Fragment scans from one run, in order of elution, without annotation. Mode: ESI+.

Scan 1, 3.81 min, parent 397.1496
high at m/z 379.145,333.135,397.155,315.124,361.131,287.129,273.113,269.118,343.120,297.112,245.117,333.098,231.102,227.107,185.096,241.123,379.105,173.096,255.103,215.107,259.097,203.107,213.092,351.147,287.093,319.121,201.091,157.102.

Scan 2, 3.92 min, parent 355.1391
high at m/z 337.132,291.124,319.119,245.118,273.113,231.102,355.143,203.107,301.108,173.096,217.086,109.065,175.076,338.126,217.122,157.101,201.091,229.123,189.091,309.136,227.107,161.096.
mid at m/z 185.096,249.111,213.092,163.075,187.112,291.087.

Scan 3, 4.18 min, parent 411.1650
high at m/z 393.159,329.139,375.146,347.113,347.150,301.108,393.120,329.102,301.143,287.128,375.107,241.123,311.128,273.113,255.101,357.134,269.118,283.134,319.119,365.119,227.107,394.154,89.060,315.123,189.091,215.107,287.092,333.136.

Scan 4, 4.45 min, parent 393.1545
high at m/z 393.159,375.148,329.139,357.135,347.151,283.133.
mid at m/z 301.145,311.129,241.123,269.118,227.107,315.124,255.139,86.097,109.065,361.139,173.096,287.129,257.116,223.113,157.101,215.107,229.122,211.112,255.100,159.080,189.091,199.112.

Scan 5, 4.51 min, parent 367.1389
high at m/z 349.131,303.124,367.142,285.113,331.118,257.118,215.107,321.135,275.129,331.155,243.102,229.122,349.169,285.149,303.160,173.096,187.112,261.111,157.101,243.139,199.112,171.117,201.091,257.154.
mid at m/z 289.109,213.128,161.096,109.065.

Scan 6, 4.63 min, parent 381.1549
high at m/z 381.158,363.146,317.139,345.134,299.128,271.133,335.151,257.117,229.123,215.107,303.124,157.101,275.129,349.138,317.105,171.117,187.112,289.144,299.164,327.123,253.123,285.113.
mid at m/z 189.091,109.065,183.117,211.112,145.102,225.128.

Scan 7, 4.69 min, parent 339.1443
high at m/z 321.137,275.128,339.147,303.124,257.118,229.122,187.112,293.139,215.107,233.117,247.132,303.160,261.114,159.117,173.096,201.091,157.101,145.101,189.091,177.091.
mid at m/z 161.096,307.128,109.065,219.100,95.049,321.173,147.081,187.075.

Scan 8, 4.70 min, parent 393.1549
high at m/z 393.158,375.147,329.139,347.151,283.133,357.134,311.129,241.123,269.118,301.144.
mid at m/z 227.107,199.112,287.129,255.137,145.101,375.185,159.081,109.065,157.101,357.172,285.149,119.086,173.096,185.096,361.138,211.112,183.117,120.081.

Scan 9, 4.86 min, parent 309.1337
high at m/z 291.126,245.118,203.106,217.122,263.129,231.101,273.113,157.101,161.096,175.112,189.091,145.101,199.112,171.117,133.101,185.096,159.117,291.162,249.110,83.049,227.107,173.096,245.154,273.149,119.086,221.116,109.065,135.081.

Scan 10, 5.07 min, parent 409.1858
high at m/z 345.134,391.140,409.191,391.179,327.160,373.128,373.166,299.128,207.976,345.170,257.117,327.123,285.113,363.145,317.139,241.122,243.138,173.096,285.149,253.123,271.133,281.153,227.107,95.049,239.107,229.122,157.101,211.112.

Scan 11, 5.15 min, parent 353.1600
high at m/z 289.144,335.151,353.162,317.139,271.133,229.122,243.138,307.155,247.133,173.096,275.129,215.107,187.112,201.128,335.113,159.117,157.101,289.108,161.096,299.128,201.091,107.086,119.086,145.101.
mid at m/z 261.113,189.091,109.065,243.102.

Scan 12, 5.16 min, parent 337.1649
high at m/z 337.167,319.156,273.149,319.119,301.144,273.113,291.124,203.107,171.117,231.138,231.102,245.116,173.096,255.138,291.160,157.101,213.128,259.134.
mid at m/z 217.122,189.091,227.107,187.112,245.154,159.117,185.096,227.143,199.112,217.087.

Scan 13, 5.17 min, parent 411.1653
high at m/z 393.154,347.149,375.142,329.139,301.144,411.160,109.065,287.128,241.123,333.134,283.133,365.161,199.112,315.123,357.133,215.107,273.113,201.091,269.117,95.049,135.081,231.102,311.128,255.139,107.086,229.123,157.101,173.096.

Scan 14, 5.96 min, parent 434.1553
high at m/z 138.128,434.155.
mid at m/z 306.243.
low at m/z 136.112.

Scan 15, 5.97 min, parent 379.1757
high at m/z 315.160,361.166,379.179,343.155,297.149,291.134,333.171,269.154,255.138,173.096,301.144,241.122,287.165,109.065,283.133,171.117,119.086,227.107,157.101,315.124,199.111,273.149,361.128,161.096,187.112,107.086,159.117,319.157.

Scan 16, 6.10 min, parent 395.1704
high at m/z 395.166,377.157,331.151,359.146,313.141,271.131,285.146,349.162,317.136,229.123,299.126,171.117,289.141,173.096,243.138,109.065,107.086,215.107,303.157,161.096,119.086,96.081,257.117,159.117,313.177.
mid at m/z 157.101,159.081,257.154.

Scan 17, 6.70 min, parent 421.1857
high at m/z 421.184,403.170,357.168,107.086,375.178,119.086.
mid at m/z 385.160,133.101,311.163,93.070,135.081,339.158,269.152,403.212,297.147,123.080,161.097,121.065,109.065,241.123,145.101,385.206,105.070,215.108,171.117,343.153,95.086,159.117.

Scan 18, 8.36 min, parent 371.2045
high at m/z 371.205.
low at m/z 89.060,119.085,95.086,107.086,109.101,121.101,353.176,123.081,133.101,105.070,133.086,81.070,135.080,149.096,109.065,121.065,159.117,183.118,131.086,147.080,157.101,353.216,125.096,187.112,171.117,191.107,93.070.

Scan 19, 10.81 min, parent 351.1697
high at m/z 351.167,151.097.
mid at m/z 89.060,95.086,109.101,85.101,333.243,81.070,121.101,107.086,123.117,93.070,334.303,133.101,152.100,145.101,83.086,135.117,163.112,105.070,147.117,159.117,186.157,319.225,161.132,119.086,125.096,109.065.

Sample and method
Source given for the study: environmental samples
Mass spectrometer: Q Exactive
Material: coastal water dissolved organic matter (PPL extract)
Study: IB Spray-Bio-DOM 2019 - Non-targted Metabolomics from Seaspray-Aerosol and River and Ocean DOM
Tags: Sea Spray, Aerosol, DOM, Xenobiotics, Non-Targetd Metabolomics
